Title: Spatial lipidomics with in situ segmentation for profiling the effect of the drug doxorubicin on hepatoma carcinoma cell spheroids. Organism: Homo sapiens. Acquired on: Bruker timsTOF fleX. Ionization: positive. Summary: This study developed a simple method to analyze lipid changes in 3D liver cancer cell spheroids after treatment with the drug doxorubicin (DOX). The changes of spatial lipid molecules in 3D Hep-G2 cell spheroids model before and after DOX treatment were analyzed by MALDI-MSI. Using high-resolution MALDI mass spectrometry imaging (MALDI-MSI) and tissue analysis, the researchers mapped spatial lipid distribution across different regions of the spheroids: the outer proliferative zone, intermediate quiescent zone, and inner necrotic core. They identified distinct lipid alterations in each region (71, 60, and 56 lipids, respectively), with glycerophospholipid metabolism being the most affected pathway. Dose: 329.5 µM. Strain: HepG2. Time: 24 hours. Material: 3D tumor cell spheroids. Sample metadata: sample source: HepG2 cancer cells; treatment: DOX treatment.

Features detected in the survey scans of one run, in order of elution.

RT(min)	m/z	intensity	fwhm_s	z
0.70	722.928	4.6e3	0	-
0.70	379.978	4.6e3	1	-
0.70	360.960	4.3e3	0	-
0.70	718.934	3.9e3	0	-
0.70	776.847	3.8e3	0	-
0.70	433.233	9.4e3	1	1
0.70	274.270	8.4e3	1	1
0.70	247.085	6.8e3	1	1
0.70	203.059	4.2e3	1	-
0.70	318.296	4.0e3	1	1
0.70	250.916	5.2e3	1	-
0.71	570.918	9.0e3	1	1
0.71	587.921	5.0e3	1	-
0.71	250.916	4.1e3	0	-
0.71	357.973	9.3e3	1	-
0.71	247.085	7.7e3	1	1
0.71	359.972	6.2e3	1	1
0.71	203.059	4.8e3	1	1
0.71	497.982	4.5e3	1	1
0.71	245.041	4.1e3	1	-
0.72	357.973	1.1e4	1	-
0.72	375.983	7.2e3	0	-
0.72	570.918	1.1e4	0	1
0.72	587.921	6.4e3	0	1
0.73	383.949	4.5e3	1	-
0.73	433.233	9.9e3	0	1
0.73	274.270	6.6e3	1	1
0.73	357.973	1.9e4	0	1
0.73	375.983	1.1e4	0	1
0.73	719.940	6.0e3	0	1
0.73	393.993	3.9e3	0	1
0.74	274.039	6.4e3	1	-
0.74	383.949	4.1e3	1	-
0.75	274.270	4.7e3	1	-
0.75	357.973	1.3e4	1	-
0.75	375.983	8.4e3	1	-
0.76	250.916	3.7e3	0	-
0.76	357.973	9.1e3	1	1
0.76	375.983	5.5e3	2	1
0.76	247.085	3.9e3	1	-
0.77	570.918	8.9e3	1	1
0.77	359.972	7.7e3	1	1
0.77	497.982	6.2e3	1	1
0.77	587.921	6.1e3	1	1
0.77	379.977	4.4e3	1	1
0.77	433.233	1.5e4	0	1
0.77	245.041	6.1e3	2	-
0.79	274.270	6.4e3	1	1
0.79	383.949	4.0e3	1	1
0.79	570.918	1.3e4	1	1
0.79	357.973	1.0e4	1	1
0.79	587.921	7.8e3	0	1
0.79	497.982	6.4e3	1	1
0.79	375.983	6.4e3	1	1
0.79	723.934	4.8e3	1	1
0.79	379.978	4.2e3	1	-
0.79	247.084	4.2e3	1	1
0.80	375.983	4.4e3	1	-
0.80	570.918	9.4e3	0	1
0.80	357.973	7.5e3	1	1
0.80	587.921	5.0e3	0	-
0.80	274.270	4.0e3	1	-
0.80	723.935	3.8e3	1	1
0.80	250.916	8.4e3	1	-
0.81	245.041	4.2e3	0	-
0.82	250.916	4.1e3	0	-
0.82	344.965	2.1e4	1	-
0.82	357.973	6.6e3	1	-
0.82	375.983	4.0e3	1	-
0.83	433.233	1.4e4	1	1
0.83	357.973	8.0e3	1	1
0.83	587.920	6.3e3	1	1
0.83	274.270	6.0e3	1	1
0.83	247.085	4.9e3	1	1
0.83	375.983	4.6e3	1	-
0.83	723.934	4.1e3	1	1
0.83	497.982	3.9e3	1	1
0.83	570.918	1.1e4	1	1
0.84	274.039	5.2e3	1	-
0.84	250.916	4.3e3	1	-
0.84	570.918	9.8e3	0	1
0.84	357.973	7.6e3	1	-
0.84	587.921	6.1e3	0	1
0.84	383.949	4.1e3	0	1
0.85	496.715	2.1e4	0	-
0.85	382.820	1.8e4	1	-
0.85	381.813	1.3e4	0	-
0.85	495.708	8.7e3	0	-
0.85	360.701	8.1e3	1	-
0.85	246.806	4.8e3	1	-
0.85	433.233	4.5e3	1	1
0.85	364.810	3.8e3	1	-
0.85	250.916	3.8e3	1	-
0.85	375.983	4.1e3	1	-
0.86	570.918	1.2e4	0	1
0.86	587.921	7.3e3	0	1
0.86	359.972	5.9e3	1	-
0.86	723.935	4.6e3	0	1
0.87	570.919	3.8e3	1	-
0.89	433.233	7.7e3	1	1
0.89	245.041	3.8e3	1	-
0.89	375.983	4.3e3	1	-
0.90	250.915	4.3e3	0	-
0.91	570.918	1.2e4	0	1
0.91	357.973	9.3e3	1	1
0.91	587.921	7.3e3	0	1
0.91	497.982	6.2e3	0	1
0.91	433.233	6.2e3	1	1
0.91	375.983	5.7e3	1	-
0.91	274.270	5.6e3	0	1
0.91	245.041	4.1e3	1	-
0.91	379.978	3.9e3	0	-
0.91	247.085	3.8e3	1	-
0.91	723.935	3.8e3	0	1
0.91	383.949	4.5e3	1	-
0.92	570.918	1.3e4	1	1
0.92	357.973	1.1e4	1	1
0.92	587.921	8.0e3	1	1
0.92	375.983	6.9e3	1	-
0.92	497.982	5.6e3	1	1
0.92	247.085	5.5e3	1	1
0.92	382.820	1.8e4	0	-
0.92	381.813	1.0e4	0	-
0.92	433.233	5.2e3	1	-
0.93	570.918	2.2e4	0	1
0.93	587.921	1.3e4	0	1
0.93	357.973	1.2e4	0	1
0.93	723.935	6.5e3	0	1
0.93	777.852	6.4e3	0	1
0.93	569.910	6.3e3	0	-
0.93	719.940	5.4e3	0	1
0.93	722.928	4.3e3	0	-
0.93	776.846	4.1e3	0	-
0.93	342.969	3.9e3	0	-
0.93	375.983	6.9e3	0	1
0.93	497.981	6.7e3	1	1
0.93	247.085	5.3e3	0	-
0.93	379.978	4.2e3	1	-
0.93	360.960	3.8e3	0	-
0.94	274.270	3.8e3	1	-
0.95	777.854	5.9e3	0	1
0.95	569.911	4.4e3	0	-
0.95	570.918	1.7e4	0	1
0.95	587.921	9.5e3	0	1
0.95	375.983	5.2e3	1	-
0.95	723.935	5.1e3	0	1
0.95	365.013	4.0e3	0	-
0.95	719.939	3.8e3	0	1
0.95	383.949	4.3e3	0	-
0.95	433.233	5.8e3	1	-
0.96	381.813	2.1e4	0	-
0.96	495.707	1.7e4	0	-
0.96	364.810	7.5e3	0	-
0.96	494.715	5.4e3	0	-
0.96	250.916	5.2e3	0	-
0.96	777.852	4.3e3	0	1
0.96	570.918	1.6e4	0	1
0.96	357.973	1.1e4	1	1
0.96	587.921	8.9e3	0	1
0.96	246.806	8.3e3	0	-
0.96	375.983	6.8e3	1	-
0.96	723.934	6.3e3	0	1
0.96	497.982	5.7e3	0	1
0.96	719.940	4.3e3	0	1
0.96	383.949	3.9e3	1	-
0.96	245.041	3.7e3	1	-
0.97	274.270	5.4e3	1	1
0.97	723.934	4.8e3	0	1
0.98	570.918	1.6e4	0	1
0.98	357.973	1.2e4	0	1
0.98	587.921	1.0e4	0	1
0.98	497.982	6.5e3	0	1
0.98	375.983	6.3e3	0	-
0.98	569.911	4.8e3	0	-
0.98	777.852	4.0e3	0	1
0.98	379.977	4.0e3	1	-
0.98	245.041	3.8e3	1	-
0.99	570.918	9.4e3	0	1
0.99	357.973	8.2e3	0	1
0.99	587.920	6.4e3	0	1
0.99	375.983	5.7e3	0	-
0.99	274.270	5.3e3	0	1
0.99	497.982	5.0e3	0	1
0.99	379.977	3.9e3	0	-
0.99	247.084	3.7e3	0	-
0.99	433.233	1.3e4	0	-
0.99	433.233	1.5e4	0	1
0.99	274.270	7.6e3	0	-
0.99	318.296	3.9e3	0	1
0.99	421.234	3.7e3	1	1
1.00	344.965	2.2e4	0	1
1.00	357.973	6.9e3	0	-
1.00	570.918	5.1e3	0	-
1.00	375.983	4.6e3	0	-
1.00	359.972	4.2e3	0	-
1.01	570.918	1.4e4	1	1
1.01	587.921	8.7e3	1	1
1.01	357.973	8.7e3	1	1
1.01	375.983	5.2e3	1	-
1.01	497.982	4.8e3	1	1
